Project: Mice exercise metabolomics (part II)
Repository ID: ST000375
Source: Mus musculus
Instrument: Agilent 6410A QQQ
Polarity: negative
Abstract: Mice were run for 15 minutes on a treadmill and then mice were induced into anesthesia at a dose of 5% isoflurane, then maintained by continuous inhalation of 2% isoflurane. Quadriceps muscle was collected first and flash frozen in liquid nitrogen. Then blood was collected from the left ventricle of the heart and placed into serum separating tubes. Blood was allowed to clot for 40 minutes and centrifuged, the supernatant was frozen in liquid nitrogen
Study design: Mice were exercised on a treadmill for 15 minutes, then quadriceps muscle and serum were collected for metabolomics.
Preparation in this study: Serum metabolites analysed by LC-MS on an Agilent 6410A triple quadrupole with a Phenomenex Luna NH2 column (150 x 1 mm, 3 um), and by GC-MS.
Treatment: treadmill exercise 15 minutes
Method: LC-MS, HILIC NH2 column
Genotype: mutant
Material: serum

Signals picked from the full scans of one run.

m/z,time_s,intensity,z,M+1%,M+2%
331.108,817,1.2e3,-,-,-
256.238,817,8.7e2,-,-,-
330.080,818,9.2e2,-,-,-
172.836,818,8.2e2,-,-,-
288.070,819,9.9e2,-,-,-
329.094,819,8.7e2,-,-,-
134.867,821,9.4e2,-,-,-
433.299,821,8.3e2,-,-,-
341.037,821,8.1e2,-,-,-
489.280,823,1.1e3,1,51,-
263.053,823,1.0e3,-,-,-
285.103,823,9.9e2,-,-,-
316.063,823,9.1e2,-,-,-
257.823,823,8.1e2,-,-,-
501.267,825,8.6e2,-,-,-
470.257,827,1.4e3,-,-,-
325.023,828,2.2e3,-,-,-
331.108,829,1.2e3,-,-,-
515.286,829,8.5e2,-,-,-
136.891,830,9.4e2,-,-,-
143.108,830,9.2e2,-,-,-
92.932,830,9.0e2,-,-,-
623.352,831,1.9e3,1,43,-
154.942,832,2.4e3,-,-,-
274.055,832,2.2e3,-,-,-
283.266,832,2.2e3,-,-,-
248.046,832,1.8e3,-,-,-
250.983,835,1.1e3,-,-,-
489.282,835,1.1e3,-,-,-
288.069,837,8.6e2,-,-,-
256.239,838,8.2e2,-,-,-
193.056,838,8.1e2,-,-,-
261.059,839,1.8e3,-,-,-
286.912,839,1.4e3,-,-,-
433.297,840,9.0e2,-,-,-
168.045,842,2.9e3,-,-,-
489.280,842,9.9e2,-,-,-
218.039,842,9.6e2,-,-,-
250.979,843,1.1e3,-,-,-
176.046,843,1.0e3,-,-,-
242.082,843,9.7e2,-,-,-
143.110,844,1.2e3,-,-,-
162.841,845,1.9e3,-,-,-
327.023,846,1.0e3,-,-,-
220.889,848,1.5e3,-,-,-
156.917,848,9.1e2,-,-,-
263.049,849,9.2e2,-,-,-
276.056,849,8.2e2,-,-,-
258.926,849,8.0e2,-,-,-
176.050,852,1.0e3,-,-,-
341.035,852,8.5e2,-,-,-
263.055,853,8.5e2,-,-,-
134.901,854,2.1e3,-,-,-
116.964,854,1.6e3,-,-,-
196.928,854,9.9e2,-,-,-
285.103,854,9.5e2,-,-,-
595.320,855,2.6e3,1,40,-
310.797,856,1.4e3,-,-,-
230.849,856,1.0e3,-,-,-
172.883,858,1.0e3,-,-,-
136.931,860,8.6e2,-,-,-
198.909,862,8.7e2,-,-,-
210.926,863,1.0e3,-,-,-
312.794,863,9.7e2,-,-,-
132.942,864,1.8e3,-,-,-
433.294,865,1.1e3,-,-,-
192.960,866,8.6e2,-,-,-
225.100,870,8.6e2,-,-,-
445.054,871,1.8e3,1,18,-
256.240,871,1.0e3,-,-,-
112.899,872,1.0e3,-,-,-
276.052,872,9.4e2,-,-,-
387.119,873,2.2e3,-,-,-
292.829,873,1.2e3,-,-,-
172.884,874,9.9e2,-,-,-
388.128,874,8.1e2,-,-,-
138.944,875,1.8e3,-,-,-
425.075,875,1.1e3,-,-,-
196.927,876,9.4e2,-,-,-
306.775,876,8.1e2,-,-,-
230.849,877,1.3e3,-,-,-
228.851,878,1.2e3,-,-,-
327.016,878,9.4e2,-,-,-
108.904,879,1.6e3,-,-,-
213.946,879,9.6e2,-,-,-
94.983,880,1.1e3,-,-,-
59.016,881,3.6e3,-,-,-
78.962,881,1.4e3,-,-,-
134.933,881,8.9e2,-,-,-
208.072,881,8.8e2,-,-,-
238.862,883,1.5e3,-,-,-
228.849,884,1.5e3,-,-,-
132.940,885,2.6e3,-,-,-
114.982,885,1.4e3,-,-,-
292.828,885,1.1e3,-,-,-
108.906,886,1.9e3,-,-,-
248.049,886,1.6e3,-,-,-
302.783,886,1.1e3,-,-,-
60.996,887,2.3e3,-,-,-
274.057,887,1.8e3,-,-,-
294.823,887,1.3e3,-,-,-
220.889,890,2.2e3,-,-,-
230.847,890,1.3e3,-,-,-
304.780,890,1.2e3,-,-,-
312.793,890,1.2e3,-,-,-
172.886,890,9.6e2,-,-,-
292.830,891,1.1e3,-,-,-
124.010,891,9.2e2,-,-,-
193.057,891,8.5e2,-,-,-
208.075,891,8.2e2,-,-,-
310.796,892,1.9e3,-,-,-
210.926,892,1.1e3,-,-,-
198.911,892,9.4e2,-,-,-
250.982,892,9.2e2,-,-,-
263.048,892,8.9e2,-,-,-
239.038,893,1.7e3,-,-,-
188.905,893,1.4e3,-,-,-
433.299,893,1.0e3,-,-,-
256.237,893,8.5e2,-,-,-
154.946,894,3.1e3,-,-,-
114.929,894,1.1e3,-,-,-
171.141,894,1.1e3,-,-,-
156.993,895,2.1e3,-,-,-
172.883,895,9.8e2,-,-,-
110.901,896,1.7e3,-,-,-
72.972,898,1.4e3,-,-,-
489.284,899,8.3e2,-,-,-
192.959,900,8.9e2,-,-,-
263.051,901,1.0e3,-,-,-
208.939,902,1.6e3,-,-,-
134.929,902,1.1e3,-,-,-
256.240,902,8.6e2,-,-,-
116.963,903,1.6e3,-,-,-
250.979,903,1.0e3,-,-,-
230.848,904,9.4e2,-,-,-
327.019,904,9.3e2,-,-,-
306.777,904,8.8e2,-,-,-
274.054,905,1.7e3,-,-,-
261.062,909,1.6e3,-,-,-
136.897,909,9.9e2,-,-,-
171.142,910,1.0e3,-,-,-
461.272,910,9.2e2,-,-,-
455.920,912,1.4e3,-,-,-
501.264,912,1.1e3,-,-,-
421.958,912,8.7e2,-,-,-
472.250,912,8.4e2,-,-,-
381.993,913,3.9e3,1,17,24
345.088,913,2.7e3,-,-,-
491.899,913,2.2e3,-,-,-
199.807,913,1.8e3,-,-,-
254.075,913,1.5e3,-,-,-
228.101,913,1.5e3,-,-,-
177.040,913,1.2e3,-,-,-
567.824,913,8.1e2,-,-,-
689.072,914,2.4e3,1,32,44
143.049,914,2.3e3,-,-,-
493.893,914,2.1e3,-,-,-
329.069,914,1.5e3,-,-,-
250.978,914,1.3e3,-,-,-
475.922,914,1.3e3,-,-,-
711.053,914,1.0e3,-,-,-
258.924,914,9.1e2,-,-,-
635.146,914,8.2e2,-,-,-
401.992,915,2.8e3,1,17,61
128.038,915,2.5e3,-,-,-
288.069,915,1.7e3,-,-,-
177.036,915,1.3e3,-,-,-
388.134,915,1.2e3,-,-,-
330.073,915,1.2e3,-,-,-
545.294,915,9.3e2,1,57,-
477.918,915,8.9e2,-,-,-
673.097,915,8.5e2,-,-,-
727.028,916,1.5e3,-,-,-
304.064,916,1.2e3,-,-,-
260.089,916,1.1e3,-,-,-
515.285,916,8.4e2,-,-,-
160.009,916,8.3e2,-,-,-
380.010,917,1.7e3,-,-,-
366.018,917,1.2e3,-,-,-
330.077,917,9.2e2,-,-,-
531.286,917,8.5e2,-,-,-
513.295,917,8.4e2,-,-,-
714.167,918,2.8e3,1,35,-
487.284,918,2.4e3,-,-,-
143.110,918,1.2e3,-,-,-
489.278,919,1.4e3,-,-,-
752.123,919,1.2e3,-,-,-
274.059,920,1.7e3,-,-,-
276.052,921,8.6e2,-,-,-
459.260,924,2.5e3,-,-,-
445.232,925,3.0e3,1,35,-
461.257,926,1.3e3,1,36,-
263.052,926,1.1e3,-,-,-
446.236,926,9.1e2,-,-,-
513.302,926,8.5e2,-,-,-
447.229,928,2.1e3,-,-,-
187.101,928,1.5e3,-,-,-
318.080,928,1.0e3,-,-,-
503.273,929,1.4e3,-,-,-
469.187,929,9.1e2,-,-,-
